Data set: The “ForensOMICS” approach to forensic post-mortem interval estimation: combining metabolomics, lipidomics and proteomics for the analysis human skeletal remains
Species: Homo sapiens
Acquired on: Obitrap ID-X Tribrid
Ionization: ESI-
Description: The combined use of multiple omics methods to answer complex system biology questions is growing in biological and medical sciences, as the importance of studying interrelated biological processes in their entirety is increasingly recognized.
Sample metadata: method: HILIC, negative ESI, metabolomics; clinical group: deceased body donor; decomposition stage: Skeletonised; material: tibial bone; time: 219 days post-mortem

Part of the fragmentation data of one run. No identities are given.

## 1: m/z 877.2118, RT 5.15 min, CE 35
m/z       Int.
223.027   100
165.040   49
91.022    46
224.027   41
239.058   29
660.629   23
438.156   22
366.172   22
259.164   21
219.222   20
406.982   20
403.751   20
254.807   20
240.059   19

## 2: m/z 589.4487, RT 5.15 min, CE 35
m/z       Int.
589.449   100
241.216   96
112.985   58
248.959   42
255.232   42
316.948   31
347.226   24
248.899   17
333.209   15
80.901    13
105.102   12
132.971   12
316.886   12

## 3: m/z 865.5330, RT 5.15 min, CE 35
m/z       Int.
158.975   100
100.933   59
115.920   47
429.934   11
99.925    10
831.779   10
227.105   9
208.858   8
231.039   8
159.198   8
194.885   8
224.966   7
109.079   7
115.040   6

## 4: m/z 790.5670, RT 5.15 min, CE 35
m/z       Int.
705.551   100
462.404   32
480.415   29
744.569   16
744.399   14
211.959   13
370.731   12
168.113   11
389.340   11
366.296   10
273.820   10
122.153   9
122.163   8
100.094   7

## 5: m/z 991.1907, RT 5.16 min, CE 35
m/z       Int.
158.975   100
100.933   88
536.335   60
624.989   58
327.940   58
249.974   54
281.191   52
263.075   50
195.200   49
184.928   47
133.878   43
141.163   41
115.920   40
154.144   40

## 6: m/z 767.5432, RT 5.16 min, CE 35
m/z       Int.
731.566   100
767.542   67
506.430   42
488.420   39
536.441   11
168.113   8
411.259   8
186.123   6
336.325   5
405.346   5
130.086   4

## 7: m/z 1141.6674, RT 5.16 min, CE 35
m/z       Int.
1106.695  100
1079.678  45
1062.666  26
1063.123  14
1042.948  14
556.221   14
395.453   13
669.175   13
173.890   12
268.099   11
145.145   11
172.831   10
122.848   8
109.016   7

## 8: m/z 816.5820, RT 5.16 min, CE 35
m/z       Int.
731.566   100
488.420   29
506.430   28
536.441   14
168.113   9
411.260   7
373.814   5
405.345   5
518.514   5
599.623   5
689.343   5
392.200   4
333.075   4
459.266   4

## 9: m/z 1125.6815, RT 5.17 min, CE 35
m/z       Int.
1080.678  100
1036.652  32
997.940   11
203.081   10
230.144   8
203.846   8
154.163   8
148.837   8
137.017   8
171.949   7

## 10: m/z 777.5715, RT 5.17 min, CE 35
m/z       Int.
731.566   100
488.420   29
506.430   29
536.441   15
411.259   6
168.113   5
186.123   4

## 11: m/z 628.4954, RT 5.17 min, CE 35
m/z       Int.
628.496   100
463.262   3
148.167   3
549.976   3
169.214   3
356.423   3
81.898    2

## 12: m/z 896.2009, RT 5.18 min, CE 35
m/z       Int.
802.206   100
522.757   94
755.841   92
277.986   89
377.451   87
244.776   83
197.876   82

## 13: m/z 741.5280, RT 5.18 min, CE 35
m/z       Int.
705.550   100
741.526   64
480.415   41
462.404   36
510.425   11
186.123   7
411.258   6
168.113   5
310.309   5
130.086   5

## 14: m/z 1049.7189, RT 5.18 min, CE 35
m/z       Int.
959.686   100
915.660   87
1003.711  37
495.242   36
368.192   10
451.228   9
468.257   9
496.254   9
545.612   9
380.732   7
296.176   7
228.009   7
323.829   7
340.245   7

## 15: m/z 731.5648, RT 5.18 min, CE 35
m/z       Int.
685.438   100
553.340   86
731.571   83
463.289   67
595.388   63
158.976   45
186.960   38
506.432   34
662.561   34
99.099    33
419.366   33
364.684   31

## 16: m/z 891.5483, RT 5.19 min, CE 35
m/z       Int.
158.974   100
100.933   78
115.920   56
728.240   5
815.496   5
842.170   4
844.498   4
239.130   4
493.481   4

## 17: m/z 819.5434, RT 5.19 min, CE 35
m/z       Int.
112.985   100
731.567   27
656.068   18
689.709   18
272.809   17
461.433   16
364.842   16
453.373   16
335.293   15
285.874   15
207.946   15
227.137   14
107.112   11
120.863   10

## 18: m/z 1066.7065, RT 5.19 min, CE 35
m/z       Int.
1031.670  100
759.516   58
208.247   56
606.255   51
238.865   44
148.042   41
188.960   40
236.907   40
110.144   30

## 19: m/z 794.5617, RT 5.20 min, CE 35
m/z       Int.
794.559   100
731.566   61
705.659   21
516.547   16
211.978   15
371.041   15
177.994   15
236.906   14
204.868   14
116.938   11
106.122   10
87.920    9

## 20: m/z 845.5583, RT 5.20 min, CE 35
m/z       Int.
112.985   100
731.567   17
763.730   6
312.101   5
488.418   5
653.740   5
538.808   5
664.965   5
498.659   5
243.100   4
223.054   4

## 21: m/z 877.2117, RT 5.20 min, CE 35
m/z       Int.
223.027   100
165.040   76
225.024   45
91.021    43
224.027   41
239.058   28
149.008   27
607.519   20
489.900   18
718.393   18
433.273   17
241.056   16
727.205   16
429.234   15

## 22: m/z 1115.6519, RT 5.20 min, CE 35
m/z       Int.
1079.675  100
1035.650  25
466.207   11
536.252   6
1017.638  6
550.266   5
203.081   5
539.956   5
279.781   4
318.265   4
349.375   4
603.467   4
164.070   4

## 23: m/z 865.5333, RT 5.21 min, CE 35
m/z       Int.
158.974   100
100.933   75
115.920   46
339.021   23
845.206   19
843.966   18
189.859   16
160.891   16
160.179   14
122.158   12
113.905   10
95.043    8

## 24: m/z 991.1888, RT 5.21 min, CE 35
m/z       Int.
100.933   100
158.975   80
885.311   71
955.765   71
218.861   68
153.087   57
210.082   56
126.979   42
101.119   36

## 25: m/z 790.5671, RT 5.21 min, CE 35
m/z       Int.
705.552   100
744.394   32
491.446   31
744.573   25
514.700   20
289.199   20
234.040   18
186.123   17
143.011   15
144.127   14
135.050   13
101.003   12
89.037    12
89.987    9

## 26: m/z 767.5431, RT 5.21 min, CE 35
m/z       Int.
731.566   100
767.542   60
488.420   39
506.430   38
536.441   12
411.258   7
130.086   6
168.113   5
336.325   5
186.124   4

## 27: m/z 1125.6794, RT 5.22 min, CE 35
m/z       Int.
1080.678  100
1036.649  25
677.262   12
817.280   12
217.963   10
697.130   10
906.804   10
262.209   10
184.117   9
167.055   9
147.032   8
130.860   8
111.077   6

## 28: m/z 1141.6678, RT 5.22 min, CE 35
m/z       Int.
1106.693  100
1079.674  89
1052.732  66
750.722   51
342.851   49
444.397   48
491.783   44
386.864   44
293.886   43
404.326   42
161.885   42
551.225   42
266.936   39
151.039   35

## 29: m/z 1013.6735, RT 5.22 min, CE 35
m/z       Int.
933.670   100
889.647   86
977.701   82
495.242   75
519.149   27
126.096   25
141.894   23
130.031   21
116.087   17

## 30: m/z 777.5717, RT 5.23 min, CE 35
m/z       Int.
731.565   100
488.419   39
506.430   33
536.440   15
168.113   8
411.259   7
186.123   5
130.086   5
405.346   4

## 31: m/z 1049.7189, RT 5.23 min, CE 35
m/z       Int.
959.687   100
915.660   79
495.242   50
1003.713  33
451.229   10
897.652   10
368.191   7
468.256   6
496.251   6
510.439   6
789.622   4

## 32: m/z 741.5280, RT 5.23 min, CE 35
m/z       Int.
705.551   100
741.527   62
480.415   42
462.404   38
510.427   14
411.259   8
293.226   7
168.114   6
186.124   6
573.945   6
130.087   5
171.150   5
286.162   5
179.860   5

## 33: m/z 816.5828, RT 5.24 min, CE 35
m/z       Int.
731.566   100
506.431   27
488.420   25
536.440   8
411.258   7
548.053   7
624.928   7
654.388   7
225.214   6
168.113   6
336.324   6
673.450   6
315.904   6
163.013   5

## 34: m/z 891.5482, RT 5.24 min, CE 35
m/z       Int.
158.975   100
100.933   69
115.920   55
339.271   8
611.954   7
405.464   7
186.063   7
285.215   6
224.996   6
102.963   6
99.925    5

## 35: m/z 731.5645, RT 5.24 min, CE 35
m/z       Int.
685.437   100
595.388   66
553.339   63
100.933   53
463.290   53
462.286   35
127.857   26
561.268   26
321.236   25
269.184   24
102.910   24
161.095   23

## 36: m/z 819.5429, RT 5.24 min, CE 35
m/z       Int.
112.985   100
734.644   55
198.870   44
339.410   44
264.983   39
149.051   35
106.882   23

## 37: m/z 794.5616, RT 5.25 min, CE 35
m/z       Int.
794.560   100
758.583   46
485.547   27
366.650   24
646.310   24
416.048   22
448.966   22
670.990   22
544.977   22
133.831   18
126.903   15
118.897   13
106.040   13
103.036   12

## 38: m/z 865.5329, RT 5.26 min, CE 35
m/z       Int.
100.933   100
158.974   82
562.584   78
321.193   72
862.962   71
302.049   62
172.877   59
115.920   55
154.087   51
148.132   49
121.117   46

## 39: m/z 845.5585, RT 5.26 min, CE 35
m/z       Int.
112.985   100
731.574   13
782.476   11
587.400   11
437.806   10
511.817   10
377.305   10
376.699   9
118.159   8
100.933   8
106.847   6
90.985    6
91.867    5
95.962    5

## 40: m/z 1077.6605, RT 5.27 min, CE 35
m/z       Int.
1031.655  100
864.559   6
699.479   5
697.332   5

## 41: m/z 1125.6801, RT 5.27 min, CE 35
m/z       Int.
1080.682  100
266.953   27
467.380   27
276.933   25
289.753   24
339.979   24
323.844   24
173.215   23
386.904   23
242.139   22
173.103   21
127.904   21
142.884   19
206.797   19

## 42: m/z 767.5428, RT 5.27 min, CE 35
m/z       Int.
731.566   100
767.542   69
506.430   44
488.420   39
536.441   10
168.113   7
411.259   6
130.086   5
405.347   5

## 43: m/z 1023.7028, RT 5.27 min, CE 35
m/z       Int.
934.674   100
890.648   62
978.701   33
496.247   24
495.243   24
872.642   15
889.639   12
451.231   11
981.650   10
933.672   9
611.824   9
357.731   9
465.284   8
348.808   7

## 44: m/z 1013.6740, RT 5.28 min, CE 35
m/z       Int.
933.672   100
889.645   92
977.696   50
495.243   49
1013.677  21
871.639   15
919.645   14
373.305   13
450.252   12
298.152   11
355.973   11
451.230   11
292.251   11
203.124   10

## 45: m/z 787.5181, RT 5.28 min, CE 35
m/z       Int.
112.985   100
549.732   97
592.487   94
254.835   89
207.248   80
176.825   77
204.986   73
132.073   69
189.896   67
143.072   61
106.037   57
89.997    35

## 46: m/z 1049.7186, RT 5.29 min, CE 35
m/z       Int.
959.687   100
915.661   74
495.243   36
1003.713  25
897.647   10
496.250   9
451.229   8
951.762   7
690.551   7
618.713   7
537.900   6
468.256   6
911.244   6
500.170   5

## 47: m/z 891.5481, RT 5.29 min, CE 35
m/z       Int.
158.974   100
100.933   70
115.920   41
621.613   11
217.257   11
275.124   10
791.665   10
500.855   10
737.235   10
652.279   9
195.771   9
115.861   8
122.142   7
135.949   7

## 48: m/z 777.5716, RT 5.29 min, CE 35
m/z       Int.
732.570   100
489.423   22
507.434   20
537.444   11
488.420   9
506.430   8
618.527   7
168.113   5

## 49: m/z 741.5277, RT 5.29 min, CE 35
m/z       Int.
705.550   100
741.526   98
480.416   63
462.403   50
247.104   47
267.117   45
583.413   42
232.824   40
242.186   40
155.805   36
119.113   35
122.110   28
93.892    26
99.107    21

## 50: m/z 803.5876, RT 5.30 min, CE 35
m/z       Int.
757.582   100
514.435   34
532.446   27
562.456   17
168.113   6
411.258   5

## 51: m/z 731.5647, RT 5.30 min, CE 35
m/z       Int.
685.438   100
553.341   53
463.290   50
595.389   50
462.287   23
100.933   22
501.550   20
292.793   20
361.293   19
405.921   19
517.204   18
97.098    18
508.008   18
278.068   17

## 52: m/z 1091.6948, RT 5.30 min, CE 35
m/z       Int.
1045.686  100
1001.664  43
550.264   13
911.623   7
481.240   6
735.362   5
710.873   5
495.701   5
298.746   5
307.331   5
386.998   5
259.292   5
143.031   5
215.157   5

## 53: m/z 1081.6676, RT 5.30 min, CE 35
m/z       Int.
1045.690  100
1001.666  38
432.225   10
1081.664  8
983.655   8
418.207   8
550.264   8
691.343   7
705.358   6
341.271   4
228.133   4
563.950   4

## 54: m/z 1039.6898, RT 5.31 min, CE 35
m/z       Int.
959.687   100
915.661   65
1003.708  51
495.244   26
1039.676  18
897.651   15
949.581   14
987.313   13
398.676   13
274.030   12
573.080   12
241.064   11
151.077   10

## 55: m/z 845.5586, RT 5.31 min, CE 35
m/z       Int.
112.985   100
477.904   26
617.527   23
346.878   21
274.852   20
296.212   19
123.022   15
128.833   15
105.979   15
90.097    12
99.007    10
95.932    10

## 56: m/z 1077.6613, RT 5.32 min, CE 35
m/z       Int.
1031.655  100
864.561   7

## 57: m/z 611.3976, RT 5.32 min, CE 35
m/z       Int.
611.396   100
395.387   58
502.511   3
152.960   3
561.406   3
122.086   3
220.060   3
268.199   3
221.904   3
213.851   3
391.860   3
394.989   3

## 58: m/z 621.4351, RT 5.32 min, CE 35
m/z       Int.
327.665   100
83.937    92
102.913   91
230.138   89
621.433   88
465.929   86
144.139   85
147.841   82

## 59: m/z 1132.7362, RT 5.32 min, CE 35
m/z       Int.
1052.729  100
1096.759  55
404.104   17
743.184   15
163.099   13
175.069   12
175.060   12

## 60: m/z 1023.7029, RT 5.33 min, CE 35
m/z       Int.
933.670   100
889.646   71
495.243   40
977.696   37
942.729   12
871.637   12
664.534   12
462.795   10
288.192   10
684.270   10
1016.461  10
845.522   10
195.190   8
156.199   7
